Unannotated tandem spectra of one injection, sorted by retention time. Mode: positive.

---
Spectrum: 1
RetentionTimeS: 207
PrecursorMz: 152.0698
mz_values: [56.0491, 56.9643, 79.0535, 80.0488, 82.0644, 93.0564, 95.0597, 96.0435, 96.0799, 101.9491, 106.0643, 107.0484, 110.0592, 124.0748, 124.0852, 134.0591, 136.0131, 152.0699]
intensity_values: [13, 24, 33, 27, 19, 15, 13, 19, 23, 18, 41, 25, 100, 44, 14, 31, 20, 65]

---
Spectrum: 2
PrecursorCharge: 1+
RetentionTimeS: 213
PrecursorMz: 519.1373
mz_values: [73.0462, 91.0567, 149.0439, 167.0545, 223.0630, 225.0422, 239.0938, 281.0508, 283.0294, 299.0606, 344.9753, 359.0273, 415.0348]
intensity_values: [21, 25, 23, 49, 3, 7, 11, 11, 9, 100, 26, 10, 10]

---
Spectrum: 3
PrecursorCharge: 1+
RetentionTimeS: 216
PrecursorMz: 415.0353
mz_values: [73.0461, 91.0565, 313.2036, 326.9663, 331.2142, 344.9750, 415.0349]
intensity_values: [69, 87, 15, 7, 6, 100, 22]

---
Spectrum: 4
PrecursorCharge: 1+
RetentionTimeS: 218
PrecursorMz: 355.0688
mz_values: [61.0103, 72.0803, 73.0462, 74.0456, 74.0497, 81.0694, 90.0901, 91.0566, 92.0561, 107.0847, 268.0001, 268.9771, 269.9776, 285.0084, 286.0087, 304.0203, 311.2910]
intensity_values: [4, 9, 82, 14, 7, 3, 4, 100, 18, 3, 4, 6, 12, 27, 74, 5, 4]

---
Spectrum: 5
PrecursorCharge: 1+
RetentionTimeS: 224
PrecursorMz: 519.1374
mz_values: [73.0464, 91.0568, 149.0441, 167.0547, 223.0626, 225.0414, 239.0939, 281.0507, 283.0287, 299.0602, 344.9747, 359.0266, 415.0340]
intensity_values: [22, 21, 20, 47, 5, 6, 10, 10, 7, 100, 24, 11, 10]

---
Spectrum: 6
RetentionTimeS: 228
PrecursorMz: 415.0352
mz_values: [73.0461, 91.0565, 295.1930, 313.2039, 326.9667, 331.2143, 344.9752, 415.0353]
intensity_values: [71, 92, 3, 17, 5, 8, 100, 22]

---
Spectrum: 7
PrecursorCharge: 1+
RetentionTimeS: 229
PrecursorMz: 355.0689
mz_values: [57.0697, 72.0801, 73.0462, 74.0456, 74.0498, 91.0566, 92.0561, 267.9971, 268.9767, 269.9774, 285.0089, 286.0089, 311.2933]
intensity_values: [3, 8, 62, 13, 7, 100, 17, 3, 5, 11, 26, 68, 3]

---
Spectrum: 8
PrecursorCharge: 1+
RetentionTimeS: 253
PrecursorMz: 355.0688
mz_values: [61.0100, 72.0800, 73.0462, 74.0457, 74.0497, 91.0566, 92.0560, 92.0607, 268.0005, 268.9768, 269.9783, 285.0084, 286.0090, 304.0207, 311.2934]
intensity_values: [5, 9, 73, 10, 9, 100, 13, 8, 6, 6, 13, 28, 72, 5, 3]

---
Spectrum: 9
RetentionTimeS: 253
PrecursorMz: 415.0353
mz_values: [61.0101, 73.0460, 91.0565, 295.1935, 313.2039, 326.9660, 331.2140, 344.9750, 415.0351]
intensity_values: [3, 71, 93, 4, 15, 8, 9, 100, 22]

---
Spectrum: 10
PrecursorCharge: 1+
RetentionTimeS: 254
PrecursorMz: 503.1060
mz_values: [73.0462, 91.0567, 149.0441, 167.0543, 168.0553, 169.0512, 239.0934, 281.0520, 299.0606, 300.0609, 301.0590, 334.9050, 344.9738, 345.9785, 346.9733, 359.0266, 361.0243, 417.0331]
intensity_values: [58, 63, 51, 100, 12, 27, 16, 10, 78, 34, 93, 9, 10, 15, 27, 12, 14, 23]

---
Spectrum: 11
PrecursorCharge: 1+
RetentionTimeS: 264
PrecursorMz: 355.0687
mz_values: [57.0697, 61.0102, 72.0801, 73.0462, 74.0456, 74.0497, 91.0566, 92.0561, 267.9966, 268.9778, 269.9784, 282.0183, 285.0084, 286.0092, 304.0186]
intensity_values: [4, 4, 13, 64, 12, 7, 100, 15, 4, 6, 12, 3, 28, 60, 4]

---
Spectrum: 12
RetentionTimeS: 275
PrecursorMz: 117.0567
mz_values: [56.9644, 84.9590, 89.0379, 90.0457, 102.9695, 117.0565]
intensity_values: [94, 100, 3, 8, 12, 19]

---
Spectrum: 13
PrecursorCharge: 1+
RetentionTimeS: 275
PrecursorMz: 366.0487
mz_values: [98.9747, 110.9743, 116.9849, 126.9695, 128.9852, 144.9799, 146.9961, 162.9895, 170.9940, 208.0270, 226.0375, 250.0375, 254.0289, 262.0378, 265.9553, 278.0327, 296.0440, 304.0480]
intensity_values: [11, 9, 5, 11, 9, 17, 8, 14, 5, 100, 81, 15, 6, 5, 4, 35, 6, 5]

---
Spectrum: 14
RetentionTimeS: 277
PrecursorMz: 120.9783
mz_values: [56.9643, 60.9572, 65.0380, 70.9797, 84.9590, 88.9519, 88.9899, 93.0692, 95.0484, 102.9695, 107.0001]
intensity_values: [76, 8, 14, 12, 100, 8, 9, 3, 3, 12, 7]

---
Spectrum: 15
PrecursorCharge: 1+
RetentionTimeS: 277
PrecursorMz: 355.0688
mz_values: [57.0695, 61.0102, 72.0800, 73.0462, 74.0458, 74.0497, 75.0253, 91.0566, 92.0562, 92.0614, 268.9774, 269.9773, 285.0083, 286.0088, 288.8383, 304.0190, 311.2937]
intensity_values: [4, 3, 9, 69, 14, 6, 4, 100, 14, 4, 5, 13, 24, 70, 3, 3, 3]

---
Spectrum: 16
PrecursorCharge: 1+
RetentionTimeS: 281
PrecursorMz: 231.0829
mz_values: [56.9644, 70.0646, 84.9590, 101.9489, 102.9695, 130.9317, 158.9270, 169.9317]
intensity_values: [13, 13, 100, 10, 15, 8, 11, 7]

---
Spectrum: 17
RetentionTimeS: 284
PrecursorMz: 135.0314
mz_values: [56.9644, 84.9590, 102.9695]
intensity_values: [36, 100, 12]

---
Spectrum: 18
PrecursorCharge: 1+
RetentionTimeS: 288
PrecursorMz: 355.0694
mz_values: [50.9172, 72.0801, 73.0461, 74.0457, 74.0497, 90.0907, 91.0566, 92.0561, 92.0613, 107.9657, 109.1010, 142.1220, 268.9772, 269.9773, 285.0085, 286.0085, 304.0157, 336.0136]
intensity_values: [3, 8, 77, 13, 7, 3, 100, 12, 4, 4, 3, 3, 6, 12, 28, 62, 4, 3]

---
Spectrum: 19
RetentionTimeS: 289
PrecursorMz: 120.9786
mz_values: [56.9643, 60.9571, 65.0380, 70.9797, 79.0535, 84.9589, 88.9518, 88.9898, 91.0534, 93.0691, 95.0483, 102.9694, 107.0000]
intensity_values: [77, 8, 17, 13, 3, 100, 10, 10, 3, 4, 4, 14, 8]

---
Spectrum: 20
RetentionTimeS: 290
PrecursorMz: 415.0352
mz_values: [61.0099, 73.0460, 91.0565, 295.1934, 313.2039, 326.9652, 331.2137, 344.9748, 415.0348]
intensity_values: [3, 71, 92, 6, 18, 7, 8, 100, 24]

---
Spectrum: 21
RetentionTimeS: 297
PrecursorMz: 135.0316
mz_values: [56.9643, 84.9590, 102.9695]
intensity_values: [39, 100, 12]

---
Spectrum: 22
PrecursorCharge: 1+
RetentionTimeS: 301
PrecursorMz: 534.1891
mz_values: [56.9646, 178.0532, 196.0636, 204.0330, 222.0429, 240.0533, 351.1007, 369.1108, 387.1219]
intensity_values: [4, 23, 6, 9, 81, 42, 6, 100, 8]

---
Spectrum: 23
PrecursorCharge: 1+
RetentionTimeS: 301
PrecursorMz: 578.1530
mz_values: [210.0492, 391.0932, 578.1530]
intensity_values: [100, 17, 13]

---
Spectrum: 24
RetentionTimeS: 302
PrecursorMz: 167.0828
mz_values: [94.0724, 103.0534, 104.0567, 120.0799, 121.0832]
intensity_values: [4, 4, 23, 15, 100]

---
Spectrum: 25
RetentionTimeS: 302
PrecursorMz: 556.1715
mz_values: [149.0227, 166.0858, 188.0667, 210.0486, 300.0373, 308.0288, 317.0268, 335.0372, 336.0468, 337.0544, 353.0490, 391.0924, 409.0920, 427.1009, 445.1110, 465.1056, 483.1133, 501.1247]
intensity_values: [7, 7, 6, 24, 5, 6, 6, 17, 8, 16, 7, 100, 12, 18, 7, 13, 22, 15]

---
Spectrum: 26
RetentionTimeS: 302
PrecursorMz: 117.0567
mz_values: [56.9643, 84.9590, 89.0379, 90.0457, 91.0535, 102.9695, 115.0534, 117.0565]
intensity_values: [85, 100, 4, 9, 4, 12, 4, 22]

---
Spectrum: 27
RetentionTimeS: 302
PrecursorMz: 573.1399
mz_values: [150.8148, 210.0492, 319.0014, 333.0069, 334.0115, 335.0171, 351.0156, 352.0184, 353.0340, 425.0716, 426.0757, 465.0623, 470.9303, 481.0814, 482.0835, 500.0934, 573.1383]
intensity_values: [4, 9, 5, 8, 5, 5, 10, 8, 5, 5, 5, 4, 4, 21, 38, 6, 100]

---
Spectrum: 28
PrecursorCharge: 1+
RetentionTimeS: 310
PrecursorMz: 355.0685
mz_values: [57.0698, 72.0801, 73.0461, 74.0457, 74.0497, 91.0566, 92.0561, 92.0617, 107.9658, 211.1020, 268.9765, 269.9776, 285.0088, 286.0089]
intensity_values: [4, 10, 70, 11, 8, 100, 16, 4, 5, 3, 8, 14, 23, 71]

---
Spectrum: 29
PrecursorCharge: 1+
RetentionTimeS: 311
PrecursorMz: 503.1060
mz_values: [73.0462, 91.0567, 107.9661, 149.0439, 150.0444, 167.0545, 168.0550, 239.0934, 240.0946, 281.0518, 282.0497, 299.0604, 300.0612, 344.9748, 345.9756, 359.0266, 360.0288, 416.0356]
intensity_values: [39, 46, 13, 38, 8, 86, 31, 14, 11, 11, 8, 80, 100, 17, 36, 11, 16, 29]

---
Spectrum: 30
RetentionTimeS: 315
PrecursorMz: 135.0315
mz_values: [56.9643, 84.9590, 102.9695, 107.0000]
intensity_values: [34, 100, 12, 3]

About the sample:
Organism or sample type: Homo sapiens
Instrument: Orbitrap Fusion Lumos
Preparation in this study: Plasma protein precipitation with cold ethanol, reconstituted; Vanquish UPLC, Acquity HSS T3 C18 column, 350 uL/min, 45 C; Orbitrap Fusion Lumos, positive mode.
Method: C18 HSS T3, positive mode
Extract: cold ethanol protein precipitation
Material: plasma (NIST RM 8231 suite)
Group: suite 1 material B
Title: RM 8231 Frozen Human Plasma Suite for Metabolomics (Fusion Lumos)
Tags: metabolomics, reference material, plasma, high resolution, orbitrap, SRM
